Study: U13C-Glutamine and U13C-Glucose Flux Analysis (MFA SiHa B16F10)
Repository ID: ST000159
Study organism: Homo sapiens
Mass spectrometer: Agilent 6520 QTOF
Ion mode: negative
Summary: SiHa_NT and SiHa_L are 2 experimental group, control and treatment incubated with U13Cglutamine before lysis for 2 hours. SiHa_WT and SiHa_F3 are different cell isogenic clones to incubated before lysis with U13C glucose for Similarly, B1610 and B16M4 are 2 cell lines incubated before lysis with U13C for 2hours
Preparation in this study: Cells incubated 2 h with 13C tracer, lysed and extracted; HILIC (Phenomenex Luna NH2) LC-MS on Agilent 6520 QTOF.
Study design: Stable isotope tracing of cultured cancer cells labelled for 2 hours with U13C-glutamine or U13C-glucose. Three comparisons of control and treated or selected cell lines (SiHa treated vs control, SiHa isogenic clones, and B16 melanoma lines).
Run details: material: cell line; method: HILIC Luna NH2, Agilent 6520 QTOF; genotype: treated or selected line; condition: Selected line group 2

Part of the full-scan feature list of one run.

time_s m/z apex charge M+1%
1055 196.993 1.6e3 - -
1055 198.955 1.4e3 - -
1059 288.911 2.8e3 - -
1060 490.798 1.4e3 2 59
1060 455.835 1.1e3 - -
1061 311.095 2.0e3 - -
1061 687.202 1.6e3 - -
1061 272.093 1.4e3 - -
1061 276.879 1.1e3 - -
1062 318.149 1.0e3 - -
1062 366.889 1.0e3 - -
1064 208.071 1.5e3 - -
1064 289.063 1.4e3 - -
1064 304.074 1.2e3 - -
1065 265.148 1.3e3 - -
1066 364.892 1.6e3 - -
1066 339.899 1.0e3 - -
1067 311.092 1.9e3 1 33
1067 260.919 1.3e3 - -
1067 272.090 1.3e3 - -
1067 552.815 1.3e3 1 47
1067 442.869 1.3e3 - -
1067 425.098 1.1e3 - -
1067 520.848 1.1e3 - -
1068 371.868 2.2e3 - -
1068 253.021 2.0e3 - -
1068 264.009 2.0e3 - -
1068 364.888 1.7e3 - -
1068 514.948 1.3e3 1 26
1068 276.883 1.0e3 - -
1069 177.034 1.8e3 - -
1069 146.037 1.2e3 - -
1069 413.825 1.1e3 - -
1069 356.993 1.0e3 - -
1070 259.921 1.9e3 - -
1070 249.022 1.9e3 - -
1070 490.802 1.6e3 - -
1070 353.858 1.6e3 - -
1070 432.264 1.4e3 - -
1070 473.289 1.4e3 - -
1070 399.864 1.0e3 - -
1070 206.039 9.8e2 - -
1071 220.887 1.4e3 - -
1071 211.916 1.2e3 - -
1071 463.279 1.2e3 - -
1071 458.831 1.1e3 - -
1071 204.035 1.0e3 - -
1071 217.102 1.0e3 - -
1071 248.031 9.8e2 - -
1072 281.037 1.6e3 - -
1072 418.248 1.1e3 - -
1073 254.959 1.7e3 - -
1073 254.905 1.5e3 - -
1073 168.964 1.1e3 - -
1074 186.974 2.3e3 - -
1074 590.063 2.3e3 1 40
1074 402.994 1.7e3 - -
1074 285.048 1.6e3 - -
1074 408.013 1.4e3 - -
1074 261.127 1.2e3 - -
1075 192.953 1.7e3 - -
1075 208.067 1.5e3 - -
1075 592.070 1.1e3 - -
1076 416.269 1.8e3 - -
1076 411.074 1.1e3 - -
1077 585.046 2.7e3 1 27
1077 475.303 1.4e3 - -
1077 408.009 1.2e3 - -
1078 176.045 2.9e3 - -
1078 205.039 1.6e3 - -
1078 230.860 1.4e3 - -
1078 204.915 1.1e3 - -
1078 195.159 1.1e3 - -
1079 178.028 1.1e3 - -
1080 377.987 3.1e3 - -
1080 147.030 1.7e3 - -
1080 414.089 1.4e3 - -
1080 378.985 1.3e3 - -
1080 178.024 1.1e3 - -
1080 150.040 1.0e3 - -
1080 473.286 1.0e3 - -
1081 301.011 2.0e3 - -
1081 308.841 1.7e3 - -
1081 452.957 1.3e3 - -
1081 211.079 1.2e3 - -
1082 133.032 2.0e3 - -
1082 371.974 1.7e3 - -
1082 85.030 1.4e3 - -
1082 412.084 1.1e3 - -
1083 177.028 1.6e3 - -
1083 254.958 1.6e3 - -
1083 87.010 1.6e3 - -
1083 233.044 1.4e3 - -
1083 134.935 1.1e3 - -
1084 293.996 2.7e3 - -
1084 146.030 1.0e3 - -
1085 176.932 1.8e3 - -
1085 415.092 1.6e3 - -
1085 157.123 1.2e3 - -
1085 416.094 1.0e3 - -
1086 236.863 1.4e3 - -
1086 228.975 9.8e2 - -
1087 413.084 1.9e3 - -
1087 378.989 1.6e3 - -
1088 131.026 2.7e3 - -
1088 254.902 1.7e3 - -
1088 88.013 1.1e3 - -
1088 196.162 1.0e3 - -
1088 87.036 1.0e3 - -
1089 86.034 1.1e3 - -
1090 188.904 2.4e3 - -
1090 411.078 2.0e3 - -
1090 177.031 1.7e3 - -
1090 254.961 1.6e3 - -
1090 271.881 1.3e3 - -
1090 149.037 1.2e3 - -
1091 132.030 2.6e3 - -
1091 253.019 1.7e3 - -
1091 255.231 1.1e3 - -
1092 130.023 2.2e3 - -
1093 447.274 1.9e3 - -
1094 150.941 2.2e3 - -
1094 176.928 2.0e3 - -
1094 220.888 1.7e3 - -
1095 285.099 1.5e3 - -
1096 211.079 1.0e3 - -
1097 254.905 1.8e3 - -
1097 211.913 1.2e3 - -
1097 452.955 1.1e3 - -
1097 450.948 1.1e3 - -
1098 330.846 1.6e3 - -
1098 461.289 1.4e3 - -
1098 372.869 1.1e3 - -
1099 454.963 1.2e3 - -
1100 332.867 9.8e2 - -
1101 176.981 1.9e3 - -
1101 254.957 1.4e3 - -
1102 187.996 2.5e3 - -
1102 198.955 1.4e3 - -
1102 235.112 1.0e3 - -
1103 94.982 1.9e3 - -
1103 196.993 1.5e3 - -
1104 211.915 1.6e3 - -
1104 236.863 1.3e3 - -
1104 404.232 1.3e3 - -
1106 248.870 2.5e3 - -
1106 296.885 1.1e3 - -
1107 172.001 1.2e3 - -
1108 264.008 2.0e3 - -
1108 379.910 1.4e3 - -
1108 364.892 1.3e3 - -
1108 559.234 1.2e3 - -
1109 254.901 1.9e3 - -
1109 285.097 1.6e3 - -
1109 313.994 1.4e3 - -
1109 197.036 1.1e3 - -
1109 275.879 1.1e3 - -
1110 195.905 1.6e3 - -
1110 588.217 1.3e3 - -
1111 192.066 1.6e3 - -
1111 152.934 1.1e3 - -
1111 366.888 1.1e3 - -
1111 402.012 1.0e3 - -
1111 396.144 1.0e3 - -
1112 150.943 2.1e3 - -
1112 348.855 1.4e3 - -
1112 219.564 1.3e3 - -
1112 581.366 1.0e3 - -
1113 265.010 1.1e3 - -
1114 192.951 1.6e3 - -
1115 254.905 1.8e3 - -
1115 364.889 1.6e3 - -
1115 116.929 1.5e3 - -
1116 196.908 2.7e3 - -
1116 195.911 1.7e3 - -
1116 473.284 1.1e3 - -
1116 489.286 1.1e3 - -
1117 350.857 1.1e3 - -
1118 368.804 1.2e3 - -
1120 271.880 1.6e3 - -
1120 304.170 1.1e3 - -
1121 195.907 1.6e3 - -
1122 310.089 2.9e3 - -
1122 308.837 2.2e3 - -
1122 196.036 1.4e3 - -
1124 419.010 1.1e3 - -
1124 381.905 1.0e3 - -
1124 406.008 1.0e3 - -
1125 230.860 1.4e3 - -
1125 198.953 1.1e3 - -
1126 372.966 1.3e3 - -
1126 553.819 1.1e3 - -
1126 517.180 1.0e3 - -
1127 410.018 2.4e3 - -
1127 311.092 1.8e3 - -
1127 514.947 1.7e3 - -
1127 416.273 1.5e3 - -
1127 405.000 1.4e3 - -
1127 407.012 1.4e3 - -
1127 372.969 1.4e3 - -
1127 255.234 1.3e3 - -
1127 485.988 1.2e3 - -
1128 428.030 2.0e3 - -
1128 253.022 1.6e3 - -
1128 468.994 1.5e3 - -
1128 411.023 1.4e3 - -
1128 276.928 1.0e3 - -
1129 430.034 2.1e3 - -
1129 580.814 1.5e3 - -
1129 340.985 1.1e3 - -
1129 295.890 1.1e3 - -
1129 491.800 1.0e3 - -
1130 504.000 2.4e3 - -
1130 288.911 2.3e3 - -
1130 390.251 9.9e2 - -
1131 463.978 1.9e3 - -
1131 509.016 1.8e3 1 37
1131 211.917 1.6e3 - -
1131 287.913 1.1e3 - -
1132 312.986 1.7e3 - -
1132 448.001 1.3e3 - -
1132 492.797 1.0e3 - -
1132 550.768 9.9e2 - -
1133 473.290 1.1e3 - -
1133 350.858 1.1e3 - -
1136 436.970 3.2e3 - -
1136 264.006 1.9e3 - -
1136 461.291 1.3e3 - -
1137 413.857 2.3e3 - -
1137 249.015 1.5e3 - -
1137 208.071 1.4e3 - -
1137 429.032 1.4e3 - -
1137 459.309 1.3e3 - -
1137 273.011 1.1e3 - -
1138 176.922 1.9e3 - -
1138 254.904 1.9e3 - -
1138 430.041 1.5e3 - -
1139 270.931 3.1e3 - -
1139 318.890 3.0e3 - -
1139 176.928 2.3e3 - -
1140 191.020 2.3e3 - -
1141 220.889 1.4e3 - -
1142 478.834 1.1e3 - -
1143 427.037 2.1e3 - -
1143 177.037 1.5e3 - -
1143 192.069 1.5e3 - -
1143 176.894 1.3e3 - -
1143 265.007 1.3e3 - -
1145 505.020 1.6e3 - -
1145 350.855 1.0e3 - -
1146 244.065 2.1e3 - -
1146 276.879 1.3e3 - -
1146 508.029 1.1e3 - -
1147 285.095 1.5e3 - -
1147 220.066 9.9e2 - -
1148 427.045 3.2e3 - -
1148 211.515 2.1e3 2 41
1148 428.047 2.1e3 - -
1148 245.068 1.7e3 - -
1148 195.915 1.3e3 - -
1148 273.883 1.1e3 - -
1148 112.032 1.0e3 - -
1148 359.017 9.8e2 - -
1149 342.044 3.1e3 - -
1149 310.083 2.8e3 - -
1149 174.059 2.4e3 - -
1149 579.989 2.0e3 1 51
1149 128.036 1.9e3 - -
1149 111.015 1.1e3 - -
1149 866.356 1.0e3 - -
1149 286.049 1.0e3 - -
1150 505.024 2.2e3 - -
1150 429.053 1.9e3 - -
1150 254.902 1.8e3 - -
1150 146.042 1.7e3 - -
1150 192.950 1.5e3 - -
1150 304.164 1.5e3 - -
1150 348.857 1.3e3 - -
1150 379.911 1.2e3 - -
1150 380.011 1.1e3 - -
1151 423.039 2.9e3 - -
1151 501.016 2.7e3 - -
1151 284.042 2.6e3 - -
1151 329.086 1.9e3 - -
1151 429.048 1.5e3 - -
1151 289.058 1.2e3 - -
1152 243.062 2.8e3 - -
1152 253.022 1.7e3 - -
1152 362.025 1.3e3 - -
1152 473.288 1.2e3 - -
1152 246.072 1.2e3 - -
1153 311.085 1.5e3 - -
1153 196.993 1.4e3 - -
1153 295.888 1.3e3 - -
1154 506.024 1.9e3 - -
1154 507.028 1.7e3 - -
1154 211.075 1.1e3 - -
1154 113.033 1.1e3 - -
1154 246.070 1.0e3 - -
1155 211.914 1.4e3 - -
1156 176.926 2.3e3 - -
1156 413.854 1.9e3 - -
1156 254.959 1.7e3 - -
1156 250.502 1.6e3 - -
1157 508.036 1.2e3 - -
1158 622.822 1.3e3 - -
1160 198.955 1.4e3 - -
1160 332.877 1.1e3 - -
1161 310.086 2.3e3 - -
1161 356.991 1.3e3 - -
1161 330.995 1.3e3 - -
1161 318.146 1.2e3 - -
1161 304.169 1.1e3 - -
1162 463.278 1.1e3 - -
1162 581.991 1.1e3 - -
1162 314.891 1.0e3 - -
1163 449.290 2.1e3 - -
1163 312.985 1.7e3 1 33
1163 419.087 1.7e3 - -
1165 956.974 1.4e3 - -
1165 192.070 1.4e3 - -
1165 621.829 1.1e3 - -
1166 193.903 1.1e3 - -
1166 640.780 1.0e3 - -
1167 447.275 1.6e3 - -
1167 348.856 1.6e3 - -
1167 350.856 1.4e3 - -
1167 285.100 1.2e3 - -
1168 175.956 1.3e3 - -
1169 311.090 1.5e3 - -
1169 473.289 1.1e3 1 47
1169 544.849 1.1e3 - -
1170 254.962 1.4e3 - -
1170 177.033 1.4e3 - -
1170 364.891 1.1e3 - -
1171 361.187 1.0e3 - -
1173 285.094 1.4e3 - -
1174 272.093 1.2e3 - -
1174 356.845 1.1e3 - -
1174 261.129 1.1e3 - -
1175 330.900 2.6e3 - -
1175 233.042 1.9e3 - -
1175 358.879 1.3e3 - -
1175 198.958 1.1e3 - -
1175 362.898 1.1e3 - -
1175 256.962 1.0e3 - -
1175 273.008 1.0e3 - -
1175 356.850 9.9e2 - -
1175 538.804 9.8e2 - -
1176 447.032 1.8e3 - -
1176 459.305 1.4e3 - -
1176 340.896 1.2e3 - -
1176 438.893 1.0e3 - -
1177 253.020 2.1e3 - -
1177 434.295 1.1e3 - -
1177 350.910 1.1e3 - -
1178 442.014 1.6e3 - -
1178 285.098 1.5e3 - -
1178 271.880 1.4e3 - -
1178 176.894 1.4e3 - -
1180 434.970 2.0e3 - -
1180 177.037 1.6e3 - -
1181 310.090 2.4e3 - -
1181 330.991 1.2e3 - -
1182 288.911 1.9e3 - -
1182 211.916 1.4e3 - -
1182 168.964 1.3e3 - -
1182 332.880 1.2e3 - -
1183 379.908 1.7e3 - -
1183 630.797 1.0e3 - -
1183 340.983 1.0e3 - -
1184 188.904 1.7e3 - -
1184 432.831 1.7e3 - -
1184 447.278 1.5e3 - -
1184 265.004 1.4e3 - -
1184 381.906 1.1e3 - -
1185 195.033 2.7e3 - -
1185 195.907 1.8e3 - -
1185 157.122 1.0e3 - -
1186 350.910 1.2e3 - -
1186 235.181 1.1e3 - -
1187 432.262 1.4e3 - -
1187 252.870 1.1e3 - -
1187 374.046 1.1e3 - -
1188 1001.918 1.7e3 - -
1188 983.000 1.4e3 - -
1188 120.035 1.0e3 - -
1189 806.985 2.7e3 - -
1189 176.977 1.2e3 - -
1190 514.947 1.7e3 - -
1191 311.092 1.7e3 - -
1192 264.008 1.9e3 - -
1192 249.017 1.4e3 - -
1192 308.837 1.1e3 - -
1192 235.112 1.1e3 - -
1193 254.959 1.6e3 - -
1193 193.051 1.4e3 - -
1194 537.806 1.7e3 - -
1194 364.888 1.3e3 - -
1195 595.799 1.4e3 - -
